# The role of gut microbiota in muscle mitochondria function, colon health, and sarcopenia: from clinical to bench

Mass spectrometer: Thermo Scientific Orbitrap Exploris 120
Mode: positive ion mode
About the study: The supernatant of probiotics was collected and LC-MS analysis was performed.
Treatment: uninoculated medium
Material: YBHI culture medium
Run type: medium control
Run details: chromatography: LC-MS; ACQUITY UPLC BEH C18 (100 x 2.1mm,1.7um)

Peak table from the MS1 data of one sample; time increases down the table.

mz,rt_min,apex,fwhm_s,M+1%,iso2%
636.3,2.55,3.2e5,5,-,-
182.1,2.56,2.5e6,4,-,-
227.1,2.56,2.4e6,3,-,-
247.1,2.56,1.2e6,7,-,-
291.1,2.56,8.9e5,3,-,-
532.3,2.56,8.9e5,5,30,-
211.1,2.56,6.9e5,4,-,-
155.1,2.56,4.7e5,5,-,-
544.3,2.56,2.9e5,5,-,-
194.2,2.57,3.5e6,3,-,-
581.4,2.57,2.9e6,3,24,-
217.1,2.57,2.9e6,3,-,-
524.3,2.57,2.2e6,4,45,-
300.2,2.57,2.2e6,3,-,-
672.4,2.57,2.0e6,4,-,-
222.2,2.57,1.6e6,3,-,-
540.3,2.57,8.4e5,13,34,-
821.4,2.57,8.2e5,3,-,-
94.1,2.57,7.9e5,3,-,-
982.5,2.57,7.8e5,3,-,-
174.1,2.57,6.9e5,5,-,-
416.2,2.57,5.5e5,3,-,-
267.1,2.57,4.6e5,3,-,-
720.4,2.57,4.4e5,11,-,-
658.4,2.57,4.3e5,3,-,-
855.5,2.57,4.0e5,3,58,-
812.4,2.57,3.4e5,3,-,-
826.5,2.57,2.7e5,7,-,-
320.2,2.58,2.3e6,3,-,-
187.1,2.58,1.9e6,3,-,-
726.5,2.58,1.4e6,10,39,-
221.1,2.58,1.1e6,3,-,-
310.2,2.58,9.3e5,3,-,-
481.3,2.58,5.2e5,13,-,-
391.2,2.58,4.1e5,3,-,-
601.3,2.58,3.5e5,6,-,-
301.2,2.60,2.1e6,3,-,-
573.3,2.60,1.3e6,5,-,-
665.3,2.60,9.2e5,5,-,-
171.1,2.60,8.0e5,5,-,-
457.3,2.60,7.8e5,9,-,-
781.0,2.60,2.8e5,5,-,-
643.4,2.61,3.0e6,4,35,-
788.5,2.61,2.7e6,3,43,-
990.5,2.61,2.6e6,3,64,-
411.3,2.61,2.3e6,7,20,-
389.2,2.61,2.3e6,5,-,-
560.3,2.61,1.7e6,4,-,-
421.2,2.61,1.7e6,5,-,-
402.2,2.61,1.3e6,3,-,-
425.2,2.61,9.1e5,7,-,-
465.2,2.61,8.0e5,4,-,-
839.5,2.61,6.7e5,3,-,-
673.4,2.61,6.3e5,7,-,-
695.3,2.61,4.9e5,3,-,-
599.4,2.61,4.2e5,7,-,-
476.3,2.61,3.5e5,4,-,-
873.5,2.61,3.4e5,5,-,-
131.1,2.62,3.8e6,5,-,-
259.2,2.62,3.6e6,3,-,-
103.1,2.62,3.4e6,3,-,-
72.1,2.62,3.2e6,3,-,-
458.2,2.62,2.6e6,3,26,-
272.2,2.62,2.0e6,3,-,-
326.2,2.62,2.0e6,3,-,-
338.2,2.62,1.9e6,7,-,-
379.2,2.62,1.9e6,7,-,-
594.3,2.62,1.6e6,3,52,-
313.1,2.62,1.4e6,4,-,-
484.3,2.62,1.1e6,3,-,-
324.2,2.62,1.0e6,5,-,-
333.2,2.62,1.0e6,6,-,-
547.3,2.62,1.0e6,5,-,-
523.2,2.62,9.1e5,2,-,-
366.2,2.62,8.6e5,3,-,-
317.2,2.62,7.4e5,6,-,-
588.3,2.62,7.2e5,7,-,-
437.2,2.62,6.5e5,4,-,-
451.2,2.62,6.1e5,2,-,-
312.1,2.62,5.8e5,5,-,-
358.1,2.62,5.6e5,11,-,-
555.3,2.62,5.6e5,3,-,-
89.0,2.62,5.6e5,2,-,-
85.1,2.62,5.1e5,3,-,-
587.4,2.62,4.4e5,3,-,-
467.2,2.62,2.8e5,4,-,-
602.3,2.63,3.2e6,5,36,-
377.2,2.63,1.4e6,5,-,-
766.5,2.63,1.3e6,3,-,-
472.3,2.63,1.2e6,3,-,-
107.0,2.63,5.7e5,3,-,-
546.3,2.63,2.9e5,6,-,-
661.4,2.64,3.0e6,3,37,-
604.3,2.64,1.3e6,5,-,-
536.2,2.64,1.2e6,3,-,-
731.4,2.64,8.1e5,4,-,-
279.1,2.64,6.1e5,3,-,-
455.2,2.64,4.2e5,4,-,-
698.4,2.65,3.1e6,3,-,-
237.1,2.65,1.9e6,4,-,-
548.3,2.65,1.6e6,5,-,-
157.1,2.65,1.5e6,5,-,-
264.1,2.65,6.0e5,5,-,-
466.2,2.65,4.7e5,5,-,-
297.2,2.66,3.4e6,3,-,-
170.1,2.66,2.7e6,3,-,-
242.1,2.66,2.3e6,5,-,-
409.2,2.66,2.3e6,3,-,-
352.2,2.66,1.5e6,5,-,-
144.1,2.66,1.0e6,3,-,-
368.2,2.66,1.0e6,5,-,-
801.4,2.66,7.1e5,4,-,-
529.3,2.66,3.5e5,5,-,-
489.3,2.67,3.9e6,9,34,-
456.3,2.67,3.6e6,5,-,-
533.3,2.67,3.4e6,2,-,-
175.1,2.67,3.4e6,5,-,-
504.2,2.67,3.1e6,3,21,-
428.2,2.67,3.0e6,3,-,-
447.2,2.67,2.9e6,3,-,-
415.3,2.67,2.6e6,4,-,-
779.4,2.67,2.4e6,3,46,-
711.4,2.67,2.1e6,4,-,-
373.2,2.67,2.1e6,4,-,-
378.2,2.67,2.0e6,3,-,-
976.5,2.67,1.7e6,4,-,-
185.1,2.67,1.6e6,7,-,-
589.2,2.67,1.6e6,3,-,-
281.2,2.67,1.5e6,5,-,-
419.2,2.67,1.4e6,7,-,-
311.2,2.67,1.3e6,7,-,-
470.3,2.67,1.3e6,4,32,-
554.3,2.67,1.3e6,4,-,-
116.1,2.67,1.3e6,5,-,-
241.1,2.67,1.2e6,3,-,-
478.3,2.67,1.2e6,3,-,-
367.2,2.67,1.1e6,3,-,-
864.6,2.67,1.0e6,5,-,-
614.3,2.67,9.3e5,2,-,-
1013.5,2.67,9.2e5,3,-,-
633.4,2.67,9.0e5,3,-,-
442.3,2.67,9.0e5,3,-,-
322.1,2.67,8.5e5,3,-,-
277.1,2.67,8.0e5,5,-,-
474.3,2.67,7.7e5,4,-,-
308.1,2.67,6.9e5,3,-,-
831.4,2.67,4.4e5,11,-,-
226.1,2.68,3.4e6,3,-,-
314.2,2.68,3.4e6,3,19,-
431.2,2.68,2.8e6,3,21,-
461.2,2.68,2.2e6,5,32,-
135.1,2.68,2.0e6,4,-,-
316.2,2.68,1.6e6,5,-,-
787.5,2.68,1.1e6,3,-,-
381.2,2.68,9.5e5,3,-,-
375.2,2.68,9.3e5,9,-,-
599.4,2.68,6.4e5,3,-,-
508.3,2.68,4.4e5,5,-,-
541.3,2.68,3.8e5,3,-,-
403.3,2.69,3.8e6,4,26,-
423.2,2.69,2.1e6,5,-,-
600.2,2.69,1.6e6,3,-,-
356.2,2.69,1.5e6,3,-,-
724.4,2.69,1.2e6,7,-,-
207.1,2.72,2.2e6,3,-,-
300.2,2.72,2.1e6,9,-,-
272.2,2.72,1.8e6,8,-,-
227.1,2.72,1.7e6,3,-,-
76.6,2.72,1.0e6,5,-,-
99.1,2.72,4.9e5,5,-,-
330.2,2.73,3.9e6,3,36,-
280.1,2.73,3.8e6,5,-,-
783.4,2.73,9.6e5,5,-,-
630.4,2.73,5.7e5,5,-,-
800.5,2.73,4.1e5,3,-,-
76.7,2.73,3.6e5,5,-,-
806.5,2.74,1.9e6,3,-,-
469.3,2.75,2.4e6,2,-,-
140.1,2.75,2.2e6,3,-,-
156.0,2.75,8.4e5,3,-,-
586.3,2.75,4.6e5,5,-,-
262.1,2.76,1.6e6,5,-,-
322.1,2.76,4.1e5,6,-,-
291.2,2.76,3.1e5,9,-,-
504.3,2.77,2.6e6,3,-,-
379.2,2.77,9.0e5,4,-,-
555.3,2.77,6.9e5,4,-,-
744.4,2.77,6.4e5,7,-,-
365.1,2.77,4.8e5,3,-,-
661.9,2.77,3.4e5,3,-,-
482.3,2.78,1.9e6,5,25,-
378.2,2.78,1.8e6,3,-,-
449.2,2.78,1.8e6,5,43,-
502.3,2.78,1.2e6,4,-,-
431.2,2.78,1.2e6,3,-,-
391.2,2.78,1.1e6,3,-,-
173.1,2.78,1.0e6,4,-,-
514.3,2.78,7.3e5,4,-,-
815.5,2.78,5.8e5,3,-,-
606.3,2.78,4.2e5,4,-,-
